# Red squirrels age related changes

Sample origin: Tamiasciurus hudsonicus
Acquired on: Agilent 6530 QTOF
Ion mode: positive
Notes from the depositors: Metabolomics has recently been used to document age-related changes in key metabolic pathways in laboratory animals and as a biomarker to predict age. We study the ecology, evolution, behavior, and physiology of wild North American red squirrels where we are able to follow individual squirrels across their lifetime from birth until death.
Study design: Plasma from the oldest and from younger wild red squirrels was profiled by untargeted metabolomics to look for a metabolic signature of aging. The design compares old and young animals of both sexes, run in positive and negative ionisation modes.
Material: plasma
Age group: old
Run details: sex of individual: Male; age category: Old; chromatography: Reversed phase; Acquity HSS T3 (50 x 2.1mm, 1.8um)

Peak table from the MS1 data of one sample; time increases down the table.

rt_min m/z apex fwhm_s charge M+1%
0.17 158.965 3.1e3 10 - -
0.46 143.036 2.8e3 3 - -
0.51 128.020 6.8e3 2 - -
0.51 141.006 5.6e3 3 - -
0.51 114.988 4.5e3 3 - -
0.51 66.019 3.3e3 3 - -
0.51 68.983 3.1e3 3 - -
0.52 223.990 5.6e3 3 - -
0.52 133.098 1.8e4 2 - -
0.52 147.164 1.3e4 3 - -
0.52 130.087 1.2e4 3 - -
0.52 116.072 7.4e3 2 - -
0.52 129.139 6.6e3 4 - -
0.52 115.087 3.9e3 2 - -
0.52 72.082 3.7e3 4 - -
0.52 249.146 2.8e3 2 - -
0.53 204.957 7.4e3 2 - -
0.53 64.017 6.7e3 2 - -
0.54 272.946 1.2e4 2 1 21
0.54 408.920 9.1e3 3 1 22
0.54 169.096 7.5e3 3 - -
0.54 476.907 5.7e3 3 - -
0.54 340.932 5.7e3 2 - -
0.54 680.869 5.6e3 3 - -
0.54 544.895 4.7e3 3 - -
0.54 816.843 4.6e3 2 - -
0.54 748.856 4.1e3 2 - -
0.54 177.062 4.1e3 4 - -
0.54 155.079 3.8e3 3 - -
0.54 288.922 3.0e3 3 - -
0.54 259.065 2.9e3 3 - -
0.55 804.844 9.7e3 2 - -
0.55 736.857 9.7e3 2 - -
0.55 872.831 8.9e3 2 - -
0.55 327.052 8.6e3 4 - -
0.55 940.817 8.3e3 2 - -
0.55 884.829 4.4e3 3 1 30
0.55 531.015 4.1e3 3 - -
0.55 948.806 3.3e3 2 - -
0.55 463.026 3.2e3 2 - -
0.55 599.001 3.0e3 2 - -
0.55 703.362 2.8e3 2 - -
0.56 446.889 1.3e4 3 - -
0.56 378.901 1.2e4 3 - -
0.56 514.875 7.2e3 3 - -
0.56 174.938 7.2e3 3 - -
0.56 582.864 6.6e3 2 - -
0.56 668.869 6.5e3 2 - -
0.56 106.951 6.3e3 3 - -
0.56 778.837 5.4e3 2 - -
0.56 310.914 4.9e3 3 - -
0.56 676.859 4.3e3 2 - -
0.56 313.038 3.7e3 3 - -
0.57 164.921 9.3e3 2 - -
0.57 556.860 9.1e3 2 - -
0.57 488.874 1.3e4 2 - -
0.57 191.077 1.1e4 4 - -
0.57 412.853 8.9e3 2 - -
0.57 234.895 6.3e3 2 - -
0.57 344.866 5.7e3 2 - -
0.58 400.828 8.8e3 2 - -
0.58 342.869 8.5e3 2 - -
0.58 402.825 8.2e3 3 - -
0.58 274.881 5.7e3 3 - -
0.58 148.935 5.4e3 3 - -
0.58 183.111 5.4e3 3 - -
0.58 586.729 4.8e3 2 - -
0.58 528.770 4.5e3 2 - -
0.58 276.879 3.2e3 3 - -
0.58 526.774 3.0e3 3 - -
0.58 588.727 3.0e3 2 - -
0.58 404.823 2.9e3 2 - -
0.59 460.784 5.3e3 3 - -
0.59 332.840 4.9e3 3 - -
0.59 334.837 4.5e3 3 - -
0.59 458.787 4.2e3 3 - -
0.59 518.744 3.8e3 2 - -
0.59 394.792 3.5e3 3 - -
0.59 644.685 3.2e3 2 - -
0.59 520.739 2.8e3 3 - -
0.60 208.891 1.6e4 3 - -
0.60 296.066 1.3e4 2 - -
0.60 264.853 8.6e3 3 - -
0.60 266.850 7.9e3 3 - -
0.60 392.796 7.3e3 3 - -
0.60 390.798 5.9e3 3 - -
0.60 450.754 5.3e3 2 - -
0.60 324.808 5.1e3 2 - -
0.60 322.811 4.1e3 2 - -
0.60 440.726 3.9e3 2 - -
0.60 210.889 3.3e3 3 - -
0.60 224.866 3.1e3 3 - -
0.60 578.698 3.0e3 2 - -
0.60 566.672 2.9e3 2 - -
0.60 268.848 2.7e3 3 - -
0.60 568.668 2.6e3 2 - -
0.61 382.766 5.2e3 2 - -
0.61 442.723 3.5e3 2 - -
0.61 380.771 3.3e3 2 - -
0.62 904.540 2.7e3 3 - -
0.63 104.087 1.3e4 2 - -
0.63 74.043 6.3e3 2 - -
0.63 163.094 6.0e3 2 - -
0.63 380.903 5.1e3 3 - -
0.63 292.177 3.9e3 2 - -
0.63 322.944 2.9e3 3 - -
0.63 214.814 2.9e3 2 - -
0.63 429.043 2.8e3 3 - -
0.64 223.070 1.6e4 2 - -
0.64 83.003 1.2e4 3 - -
0.64 220.042 1.1e4 3 - -
0.64 263.058 1.0e4 2 - -
0.64 114.045 1.0e4 2 - -
0.64 254.128 8.4e3 2 - -
0.64 316.090 6.9e3 2 - -
0.64 168.040 6.2e3 3 - -
0.64 273.099 4.1e3 2 - -
0.64 59.056 3.4e3 3 - -
0.65 175.035 6.7e3 3 - -
0.65 58.048 2.7e3 3 - -
0.66 90.035 1.4e4 3 - -
0.68 527.131 4.8e3 2 - -
0.68 594.167 4.7e3 2 - -
0.72 249.149 1.1e4 3 - -
0.72 261.007 8.5e3 5 - -
0.72 65.001 4.7e3 3 - -
0.72 161.086 3.0e3 5 - -
0.73 147.072 1.9e4 7 - -
0.74 405.004 2.7e3 4 - -
0.75 129.015 4.9e3 3 - -
0.75 258.974 4.6e3 4 - -
0.75 439.039 4.5e3 4 - -
0.75 267.056 3.8e3 3 - -
0.75 417.054 2.9e3 3 - -
0.75 472.990 2.7e3 2 - -
0.76 230.988 2.9e3 3 - -
0.76 157.006 2.8e3 4 - -
0.80 157.010 3.6e3 4 - -
0.81 322.999 3.4e3 10 - -
0.81 178.993 3.2e3 8 - -
0.82 160.131 9.7e3 5 1 14
0.85 135.004 1.8e4 8 - -
0.85 286.121 1.8e4 5 1 17
0.85 219.025 4.6e3 7 - -
0.86 308.103 5.3e3 6 - -
0.86 170.071 4.9e3 6 - -
0.86 146.043 4.3e3 6 - -
0.86 128.034 3.8e3 6 - -
0.87 164.920 5.9e3 13 - -
0.87 217.065 3.1e3 5 - -
0.87 156.069 2.7e3 3 - -
0.87 143.118 1.0e4 6 - -
0.87 91.040 6.1e3 11 - -
0.88 219.094 1.4e4 5 1 14
0.88 219.022 3.8e3 11 - -
0.89 55.055 1.3e4 5 - -
0.89 254.119 1.1e4 5 - -
0.89 142.939 7.5e3 16 - -
0.89 155.041 5.2e3 7 - -
0.89 128.070 2.6e3 13 - -
0.90 144.101 7.3e3 16 - -
0.90 217.068 2.9e3 5 - -
0.91 84.045 1.1e4 5 - -
0.91 213.061 2.6e3 5 - -
0.92 190.994 5.8e3 4 - -
0.93 267.060 8.8e3 6 1 15
0.93 189.124 7.6e3 6 - -
0.94 74.024 5.0e3 7 - -
0.94 186.107 3.5e3 3 - -
0.95 348.072 9.7e3 4 - -
0.95 245.079 4.4e3 8 - -
0.95 126.053 3.0e3 5 - -
0.95 214.071 3.0e3 5 - -
0.96 266.122 5.3e3 5 - -
0.96 226.072 4.1e3 5 - -
0.96 214.068 3.1e3 5 - -
0.97 110.013 4.7e3 13 - -
0.97 226.065 3.6e3 6 - -
0.97 173.043 3.5e3 16 - -
0.97 295.066 1.7e4 13 1 16
0.97 166.060 8.7e3 8 - -
0.97 233.983 6.7e3 13 - -
0.97 142.086 3.3e3 6 - -
0.98 175.003 1.4e4 15 - -
0.98 205.035 9.8e3 4 - -
0.98 123.046 5.5e3 6 - -
0.98 262.130 4.1e3 9 - -
0.98 158.114 4.0e3 6 - -
0.99 172.041 1.5e4 15 - -
0.99 276.105 6.5e3 6 1 20
0.99 113.031 5.2e3 12 - -
0.99 102.056 4.5e3 7 - -
0.99 158.117 3.8e3 3 - -
0.99 63.045 2.8e3 11 - -
0.99 185.986 2.7e3 8 - -
0.99 247.140 2.7e3 4 - -
1.00 286.096 8.5e3 4 - -
1.00 56.051 6.4e3 5 - -
1.00 140.036 4.4e3 4 - -
1.00 230.099 3.3e3 7 - -
